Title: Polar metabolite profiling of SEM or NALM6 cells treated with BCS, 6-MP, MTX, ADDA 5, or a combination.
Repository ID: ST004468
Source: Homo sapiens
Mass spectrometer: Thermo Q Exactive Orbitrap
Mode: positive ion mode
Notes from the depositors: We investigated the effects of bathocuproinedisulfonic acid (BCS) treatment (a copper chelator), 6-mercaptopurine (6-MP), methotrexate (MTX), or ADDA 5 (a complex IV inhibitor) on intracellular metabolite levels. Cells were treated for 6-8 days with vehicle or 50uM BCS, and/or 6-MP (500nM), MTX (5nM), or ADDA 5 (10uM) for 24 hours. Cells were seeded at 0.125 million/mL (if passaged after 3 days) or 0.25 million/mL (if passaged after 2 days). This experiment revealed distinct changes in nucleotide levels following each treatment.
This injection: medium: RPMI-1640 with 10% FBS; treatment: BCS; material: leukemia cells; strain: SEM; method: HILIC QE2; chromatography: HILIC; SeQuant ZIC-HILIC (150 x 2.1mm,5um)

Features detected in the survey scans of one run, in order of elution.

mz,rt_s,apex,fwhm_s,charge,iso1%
88.021,572,1.9e5,64,-,-
227.102,572,1.9e5,20,-,-
279.090,572,1.7e5,9,-,-
174.076,572,1.3e5,9,-,-
509.161,573,1.8e5,7,-,-
136.064,575,1.2e6,10,-,-
149.058,575,1.1e6,13,-,-
131.034,575,1.1e6,16,-,-
76.039,575,8.9e5,13,-,-
110.057,575,6.9e5,6,-,-
198.051,575,5.6e5,13,-,-
317.082,575,3.6e5,12,-,-
170.096,575,2.3e5,63,-,-
150.076,575,2.1e5,7,-,-
107.065,575,2.0e5,10,-,-
130.090,575,1.9e5,9,-,-
547.152,575,1.8e5,7,-,-
153.071,575,1.7e5,13,-,-
85.052,575,1.6e5,10,-,-
98.984,576,1.4e6,6,-,-
96.044,576,7.0e5,20,-,-
85.028,576,6.6e5,15,-,-
104.107,576,6.6e5,9,-,-
71.072,576,4.2e5,7,-,-
89.055,576,3.5e5,9,-,-
384.114,576,3.5e5,9,-,-
222.029,576,3.5e5,18,-,-
80.973,576,2.5e5,12,-,-
131.056,576,2.4e5,10,-,-
184.006,577,1.3e6,13,-,-
184.087,577,8.3e5,20,-,-
148.068,577,6.2e5,16,-,-
148.013,577,5.2e5,13,-,-
156.042,577,3.0e5,10,-,-
401.139,577,2.8e5,18,-,-
423.124,577,1.9e5,23,-,-
306.263,577,1.8e5,44,-,-
115.039,577,1.4e5,20,-,-
110.057,579,6.5e5,7,-,-
516.152,579,3.6e5,13,-,-
538.134,579,3.5e5,15,-,-
163.133,579,2.0e5,123,-,-
460.203,579,1.8e5,12,-,-
145.050,579,1.5e5,19,-,-
115.095,579,1.3e5,10,-,-
86.096,580,9.6e5,15,-,-
389.120,580,9.4e5,12,-,-
216.063,580,9.1e5,12,-,-
166.026,580,5.0e5,19,-,-
126.055,580,3.0e5,37,-,-
604.059,580,2.7e5,9,-,-
98.984,582,1.3e6,10,-,-
163.079,582,1.0e6,25,-,-
427.105,582,6.4e5,9,-,-
237.108,582,4.9e5,19,-,-
71.073,582,4.7e5,10,-,-
80.973,582,4.1e5,12,-,-
550.205,582,2.8e5,7,-,-
184.089,583,7.3e5,22,-,-
111.092,583,6.7e5,170,-,-
298.096,583,4.3e5,20,-,-
395.160,583,3.5e5,12,-,-
263.049,583,3.0e5,10,-,-
584.145,583,2.1e5,32,-,-
157.061,583,1.8e5,16,-,-
132.121,583,1.6e5,31,-,-
104.107,585,4.5e5,18,-,-
179.064,585,2.7e5,81,-,-
242.126,585,2.4e5,18,-,-
338.071,585,1.3e5,9,-,-
220.081,586,1.6e6,15,-,-
710.115,586,7.4e5,10,-,-
197.092,586,5.3e5,42,-,-
184.043,586,3.5e5,13,-,-
188.103,586,2.5e5,20,-,-
130.159,586,2.1e5,34,-,-
760.582,586,1.8e5,29,-,-
433.330,586,1.7e5,25,-,-
174.076,586,1.5e5,6,-,-
113.107,588,8.2e5,70,-,-
691.136,588,6.0e5,16,1,32
184.057,588,6.0e5,23,-,-
88.039,588,4.5e5,18,-,-
176.055,588,2.7e5,13,-,-
345.104,588,2.1e5,16,-,-
172.141,588,1.9e5,12,-,-
164.055,588,1.7e5,19,-,-
361.123,588,1.6e5,32,-,-
652.052,588,1.4e5,7,-,-
76.458,588,1.3e5,7,-,-
139.055,589,1.1e6,10,-,-
159.076,589,1.0e6,15,-,-
176.103,589,9.2e5,12,-,-
136.060,589,4.8e5,9,-,-
92.046,589,2.9e5,16,-,-
76.458,589,2.3e5,9,-,-
463.118,589,1.7e5,10,-,-
113.071,589,1.6e5,15,-,-
244.081,589,1.6e5,13,-,-
117.102,589,1.4e5,15,-,-
114.091,591,1.1e6,23,-,-
311.050,591,5.2e5,13,-,-
86.096,591,4.9e5,15,-,-
116.034,591,2.1e5,9,-,-
529.046,591,1.8e5,10,-,-
179.082,591,1.4e5,13,-,-
376.026,592,5.2e5,15,-,-
428.093,592,3.6e5,15,-,-
184.045,592,2.3e5,19,-,-
660.145,592,2.1e5,25,-,-
530.054,592,1.9e5,15,-,-
213.160,592,1.8e5,181,-,-
267.060,592,1.7e5,13,-,-
376.098,594,5.7e5,16,-,-
437.091,594,5.3e5,22,-,-
560.078,594,4.6e5,15,-,-
272.999,594,4.2e5,13,-,-
184.101,594,2.8e5,18,-,-
336.139,594,2.6e5,13,-,-
262.092,594,2.2e5,53,-,-
157.134,594,2.0e5,529,-,-
382.145,594,1.9e5,16,-,-
126.266,594,1.9e5,10,-,-
227.066,594,1.8e5,57,-,-
177.033,594,1.8e5,12,-,-
543.025,594,1.7e5,15,-,-
357.007,594,1.4e5,7,-,-
315.079,595,5.8e5,12,-,-
430.036,595,3.5e5,16,-,-
279.082,595,2.4e5,19,-,-
340.988,595,2.3e5,13,-,-
398.082,595,2.3e5,12,-,-
355.011,595,2.1e5,10,-,-
155.010,595,1.9e5,15,-,-
172.072,595,1.8e5,12,-,-
150.027,595,1.8e5,29,-,-
161.096,595,1.6e5,32,-,-
118.065,595,1.6e5,16,-,-
328.123,595,1.4e5,18,-,-
140.011,596,1.3e6,13,-,-
261.071,596,1.3e6,13,1,10
510.067,596,8.0e5,15,1,21
397.069,596,7.0e5,19,-,-
981.141,596,5.9e5,13,1,62
345.034,596,4.3e5,9,-,-
528.054,596,4.0e5,20,-,-
154.050,596,3.9e5,23,-,-
184.141,596,3.2e5,35,-,-
150.055,596,2.1e5,48,-,-
245.065,596,2.0e5,63,-,-
146.980,596,1.5e5,34,-,-
225.087,596,1.5e5,19,-,-
413.064,598,6.0e5,18,-,-
198.076,598,4.0e5,15,-,-
454.118,598,3.7e5,16,-,-
243.061,598,2.6e5,12,-,-
953.151,598,2.6e5,15,1,55
433.090,598,2.4e5,16,-,-
153.066,598,2.1e5,48,-,-
663.452,598,2.0e5,15,-,-
194.085,598,1.9e5,19,-,-
216.086,599,1.0e6,18,-,-
214.071,599,1.0e6,18,-,-
180.066,599,1.0e6,16,-,-
649.093,599,9.6e5,13,1,22
195.003,599,9.0e5,15,-,-
166.063,599,7.3e5,13,-,-
448.047,599,4.7e5,13,-,-
162.055,599,4.6e5,23,-,-
292.113,599,4.5e5,41,-,-
431.075,599,3.8e5,19,1,37
379.058,599,3.6e5,15,-,-
441.059,599,2.9e5,20,-,-
184.009,599,2.8e5,15,-,-
234.097,599,2.6e5,28,-,-
72.044,599,2.5e5,10,-,-
378.068,599,1.9e5,18,-,-
136.039,599,1.6e5,29,-,-
134.060,599,1.5e5,6,-,-
124.039,599,1.5e5,22,-,-
500.066,599,1.3e5,18,-,-
292.102,599,1.3e5,13,-,-
167.034,599,1.3e5,12,-,-
190.082,599,1.3e5,12,-,-
602.156,601,4.3e5,13,-,-
489.114,601,4.1e5,13,-,-
277.055,601,2.2e5,15,-,-
271.103,601,1.4e5,9,-,-
547.152,601,1.4e5,13,-,-
321.053,602,4.6e5,15,-,-
391.134,602,4.1e5,39,-,-
203.102,602,1.9e5,26,-,-
491.032,602,1.9e5,13,-,-
904.107,602,1.4e5,7,-,-
392.118,602,1.3e5,9,-,-
149.023,604,1.4e6,487,-,-
166.062,604,1.1e6,16,-,-
499.062,604,7.5e5,16,-,-
277.150,604,5.1e5,13,-,-
273.119,604,3.3e5,20,-,-
